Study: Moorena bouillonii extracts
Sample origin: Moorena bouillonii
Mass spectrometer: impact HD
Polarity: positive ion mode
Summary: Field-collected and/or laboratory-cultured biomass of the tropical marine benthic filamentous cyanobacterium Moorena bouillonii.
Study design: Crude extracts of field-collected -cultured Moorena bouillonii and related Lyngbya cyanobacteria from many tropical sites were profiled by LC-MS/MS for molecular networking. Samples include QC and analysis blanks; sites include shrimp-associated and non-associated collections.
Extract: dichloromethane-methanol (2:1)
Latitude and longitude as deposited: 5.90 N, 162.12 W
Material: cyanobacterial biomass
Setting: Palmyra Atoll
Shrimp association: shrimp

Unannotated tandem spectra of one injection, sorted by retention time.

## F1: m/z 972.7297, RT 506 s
Faint	362.1888	616.3936	970.7242
Moderate	489.2943
Intense	972.7286

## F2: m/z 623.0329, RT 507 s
Moderate	331.9425	393.9630	413.9707	415.9660	455.9819	475.9891
Intense	477.9856	540.0040	558.0157	623.0312

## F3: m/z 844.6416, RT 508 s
Faint	490.3856	616.3970	617.3927	717.5427
Moderate	210.1306	262.1284	362.1881	489.2902	590.4328
Intense	844.6398

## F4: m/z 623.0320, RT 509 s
Moderate	331.9464	393.9635	413.9715	415.9643	455.9830	475.9875
Intense	477.9867	540.0046	558.0170	623.0307

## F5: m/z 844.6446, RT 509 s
Faint	335.2500	489.2888	590.4382	717.5342	841.9287
Moderate	210.1314	262.1259	362.1889	616.3879
Intense	844.6436

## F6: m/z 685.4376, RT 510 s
Faint	251.0661
Moderate	682.5516	683.5087	683.5786
Intense	685.4431

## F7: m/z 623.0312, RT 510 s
Moderate	331.9435	393.9640	415.9678	455.9849	475.9889	477.9859	541.0074
Intense	540.0049	558.0156	623.0321

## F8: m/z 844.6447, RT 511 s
Faint	210.1316	362.1850	435.2991	489.2884	490.3877	590.4412
Moderate	262.1291	616.3895	717.5438
Intense	844.6432

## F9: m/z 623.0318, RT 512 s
Moderate	393.9625	413.9712	415.9651	455.9822	475.9932	541.0093	558.0153
Intense	477.9852	540.0043	623.0319

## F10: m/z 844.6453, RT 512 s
Faint	435.3056	562.4145	590.4473	591.4362	617.4061	717.5447
Moderate	210.1328	262.1277	616.3976
Intense	844.6419

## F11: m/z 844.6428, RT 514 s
Faint	210.1322	362.1840	489.3288	590.4381	689.5052	717.5391
Moderate	262.1251	489.2894	616.3932
Intense	844.6440

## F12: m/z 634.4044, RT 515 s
Faint	211.1350
Moderate	210.1309	226.0609	232.1136	353.1684	480.2698
Intense	225.0567	352.1644	479.2691	634.4041

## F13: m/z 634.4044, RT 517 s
Faint	124.9953
Moderate	210.1311	226.0599	232.1145	353.1685	480.2747
Intense	225.0569	352.1639	479.2693	634.4046

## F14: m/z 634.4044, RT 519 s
Faint	156.1157
Moderate	210.1316	226.0601	232.1146	353.1682	480.2712
Intense	225.0568	352.1638	479.2699	634.4050

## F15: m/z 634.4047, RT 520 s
Faint	211.1347
Moderate	156.1158	210.1313	232.1151	353.1677	479.2690	480.2720
Intense	225.0567	352.1644	634.4033

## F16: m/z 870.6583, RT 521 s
Faint	362.1851	616.4493
Moderate	262.1325	533.2510	592.2722	594.2789	616.3878	743.5483
Intense	593.2753	870.6559

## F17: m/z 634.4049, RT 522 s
Faint	156.1164
Moderate	210.1312	226.0602	232.1144	353.1681	479.2693	480.2737
Intense	225.0570	352.1641	634.4038

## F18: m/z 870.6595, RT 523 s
Faint	362.1838	489.2885	595.2767	616.3939	616.4655
Moderate	262.1246	592.2684	594.2781
Intense	593.2735	870.6587

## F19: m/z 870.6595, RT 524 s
Faint	362.1878	516.4106	617.4011	743.5640
Moderate	262.1288	592.2673	594.2782	616.3933
Intense	593.2748	870.6567

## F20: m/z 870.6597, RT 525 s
Faint	262.1277	352.1638	362.1854	616.4603
Moderate	489.2921	592.2687	593.2761	594.2780	616.3882
Intense	870.6587

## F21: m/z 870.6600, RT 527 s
Faint	362.1843	489.2933	533.2527	616.4534
Moderate	262.1253	592.2661	593.2725	594.2795	616.3914
Intense	870.6571

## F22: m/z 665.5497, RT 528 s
Moderate	238.0944	311.2825	362.1839	388.2469	616.3969	617.3979	663.4377	663.5511
Intense	387.2437	665.5474

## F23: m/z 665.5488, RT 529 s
Moderate	262.1285	471.4128	616.3951	617.3975	662.4487	663.4459	663.5485
Intense	387.2433	388.2480	665.5504

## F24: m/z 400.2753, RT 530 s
Faint	134.9776
Moderate	90.9463
Intense	400.2746

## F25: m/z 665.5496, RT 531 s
Faint	552.4847	617.3992	662.4439	663.5404
Moderate	388.2474	495.2565	616.3921	663.4243
Intense	387.2416	665.5486

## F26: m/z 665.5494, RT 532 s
Faint	262.1273	389.2535	551.3188
Moderate	388.2481	616.3964	617.3979	662.4594	663.4231
Intense	387.2435	665.5512

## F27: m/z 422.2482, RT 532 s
Moderate	132.9620	166.1002	177.0678	321.1318	363.2422	365.1918	419.3043	422.2476
Intense	114.0997

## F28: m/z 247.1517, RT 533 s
Faint	83.0324	147.0540	165.0909
Moderate	107.0309	125.0649	148.0640
Intense	124.0606

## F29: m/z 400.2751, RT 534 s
Faint	90.9458	206.0960
Intense	400.2740

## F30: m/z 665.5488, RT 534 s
Faint	317.2744
Moderate	362.1938	388.2465	495.2672	616.3950	662.4374	663.4333	663.5499
Intense	387.2434	665.5497

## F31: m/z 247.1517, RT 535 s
Faint	83.0286	125.0609
Moderate	107.0317	148.0630	165.0922
Intense	124.0605

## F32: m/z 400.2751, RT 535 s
Faint	196.9762	206.0911	398.2617
Moderate	90.9464	158.9424
Intense	400.2761

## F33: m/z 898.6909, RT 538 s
Faint	262.1260	475.2720	540.2490	658.4988	772.5966
Moderate	602.3743
Intense	898.6906

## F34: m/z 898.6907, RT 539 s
Faint	262.1262	362.1782	602.3771	603.3925	644.4864	771.6010
Intense	898.6917

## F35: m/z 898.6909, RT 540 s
Faint	156.1133	196.9748	248.1151	262.1269	263.1317	475.2767	602.3752	623.2572	771.5928
Intense	898.6867

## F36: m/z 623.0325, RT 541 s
Moderate	331.9436	393.9648	415.9672	455.9843	475.9906	541.0049	558.0153
Intense	477.9851	540.0031	623.0306

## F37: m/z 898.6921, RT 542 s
Faint	210.1323	262.1282	362.1847	476.2822	558.4493	603.3906
Moderate	602.3784
Intense	898.6903

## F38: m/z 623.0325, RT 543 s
Moderate	331.9423	393.9642	413.9709	455.9822	475.9902	541.0067	558.0147
Intense	477.9854	540.0049	623.0317

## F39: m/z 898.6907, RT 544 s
Faint	262.1274	362.1832	475.2813	603.3783	743.5711
Moderate	602.3760
Intense	898.6919

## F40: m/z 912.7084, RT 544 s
Faint	352.1646	362.1872	489.2865	616.3881	617.3948	658.5089	785.6138	910.6974
Moderate	262.1281
Intense	912.7050

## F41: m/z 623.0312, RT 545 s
Moderate	393.9658	413.9702	415.9663	455.9824	475.9871	541.0059	558.0145
Intense	477.9851	540.0040	623.0319

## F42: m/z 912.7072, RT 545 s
Faint	362.1885	489.2902	558.4457	616.3920	617.3979	658.5051	785.6187	910.6888
Moderate	262.1281
Intense	912.7064

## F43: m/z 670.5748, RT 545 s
Faint	226.9317	235.1122	311.2851	376.2660	389.2587	667.3525
Moderate	374.2584	375.2635	668.5588
Intense	670.5746

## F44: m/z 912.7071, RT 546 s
Faint	263.1290	362.1822	489.2932	490.2883	616.3883	617.3970	659.5091	910.6962
Moderate	262.1294
Intense	912.7075

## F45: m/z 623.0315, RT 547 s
Moderate	393.9622	413.9712	415.9658	455.9809	475.9877	541.0057	558.0187
Intense	477.9844	540.0038	623.0308

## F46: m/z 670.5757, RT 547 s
Faint	196.9746	226.9337	284.2538	311.2770	353.1783	389.2550	668.5662
Moderate	375.2618
Intense	374.2605	670.5749

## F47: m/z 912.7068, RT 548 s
Faint	362.1854	489.2888	558.4465	616.3936	617.3934	658.5017	785.6031	910.6885
Moderate	262.1281
Intense	912.7061

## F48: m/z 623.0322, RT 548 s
Moderate	393.9643	413.9722	415.9670	455.9836	475.9906	541.0103
Intense	477.9881	540.0045	558.0147	623.0318

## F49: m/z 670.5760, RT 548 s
Faint	158.9429	191.0552	195.0828	334.2282	389.2669	391.2400	668.5584
Moderate	375.2603
Intense	374.2599	670.5752

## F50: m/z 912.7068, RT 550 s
Faint	210.1299	362.1849	489.2918	558.4481	616.3959	658.5054	785.6087	910.6909
Moderate	262.1272
Intense	912.7064

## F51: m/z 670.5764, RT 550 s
Faint	158.9382	191.0088	207.9393	226.9331	334.2249	667.4112	668.5605
Moderate	375.2607
Intense	374.2601	670.5759

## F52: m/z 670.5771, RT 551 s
Faint	167.0433	196.9765	283.2527	376.2680	437.1966	668.6190
Moderate	375.2616
Intense	374.2605	670.5760

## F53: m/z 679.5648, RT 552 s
Faint	90.9466	399.2487	401.2644	471.4120	552.4934	553.4828	677.4247	677.4888
Intense	679.5651

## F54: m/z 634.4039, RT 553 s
Faint	156.1155
Moderate	210.1308	226.0592	232.1156	353.1690	479.2707	480.2731
Intense	225.0561	352.1638	634.4039

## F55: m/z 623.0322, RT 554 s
Moderate	331.9444	393.9624	413.9701	415.9671	455.9829	475.9903	558.0139
Intense	477.9850	540.0040	623.0333

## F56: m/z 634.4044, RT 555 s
Faint	211.1342
Moderate	210.1308	226.0624	232.1154	353.1673	480.2710
Intense	225.0569	352.1643	479.2675	634.4037

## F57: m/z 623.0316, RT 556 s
Moderate	331.9431	393.9637	413.9699	415.9660	455.9831	475.9899
Intense	477.9859	540.0042	558.0150	623.0312

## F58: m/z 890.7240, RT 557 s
Faint	156.1149	185.0600	212.1370	284.1705	313.1734	385.2605	594.4113
Moderate	211.1346	312.1700
Intense	210.1310

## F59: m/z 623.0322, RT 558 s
Moderate	331.9439	393.9632	413.9698	455.9818	475.9889	541.0072
Intense	477.9854	540.0037	558.0152	623.0318

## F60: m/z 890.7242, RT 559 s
Faint	100.0828	156.1152	185.0618	212.1393	313.1720	385.2627	594.4090
Moderate	211.1344	312.1694
Intense	210.1309

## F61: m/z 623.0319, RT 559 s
Moderate	331.9437	393.9637	413.9719	415.9665	455.9824	475.9892
Intense	477.9857	540.0046	558.0151	623.0317

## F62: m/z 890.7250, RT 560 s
Faint	100.0825	185.0603	212.1376	240.1435	313.1726	385.2660	594.4119
Moderate	211.1344	312.1690
Intense	210.1310

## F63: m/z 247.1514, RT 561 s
Faint	66.0001	83.0283	149.0685	189.0937	206.1199
Moderate	107.0320	125.0631	148.0629	165.0922
Intense	124.0605

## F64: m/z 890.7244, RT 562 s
Faint	100.0823	156.1141	185.0615	212.1379	313.1749	385.2634	594.4079
Moderate	211.1339	312.1690
Intense	210.1304

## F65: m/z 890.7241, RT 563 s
Faint	100.0825	166.0648	185.0620	226.9328	313.1745	385.2625	594.4089
Moderate	211.1346	312.1697
Intense	210.1310

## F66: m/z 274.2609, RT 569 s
Faint	124.0579	257.2526
Moderate	88.0439	106.0580	230.1238	230.2355	254.2296	255.2381	256.2508
Intense	274.2604

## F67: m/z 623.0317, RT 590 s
Moderate	331.9438	393.9643	413.9705	415.9668	455.9825	475.9898	558.0154
Intense	477.9853	540.0040	623.0314

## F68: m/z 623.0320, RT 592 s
Moderate	331.9442	393.9636	413.9709	415.9669	455.9828	475.9903	558.0157
Intense	477.9857	540.0042	623.0322

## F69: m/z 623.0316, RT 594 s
Moderate	331.9442	393.9634	413.9698	415.9671	455.9832	475.9897
Intense	477.9860	540.0043	558.0158	623.0320

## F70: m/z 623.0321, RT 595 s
Moderate	331.9438	393.9633	413.9712	415.9654	455.9830	475.9891
Intense	477.9858	540.0038	558.0144	623.0320

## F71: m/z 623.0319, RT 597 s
Moderate	331.9440	393.9636	413.9707	415.9655	455.9822	475.9892	558.0146
Intense	477.9850	540.0041	623.0317
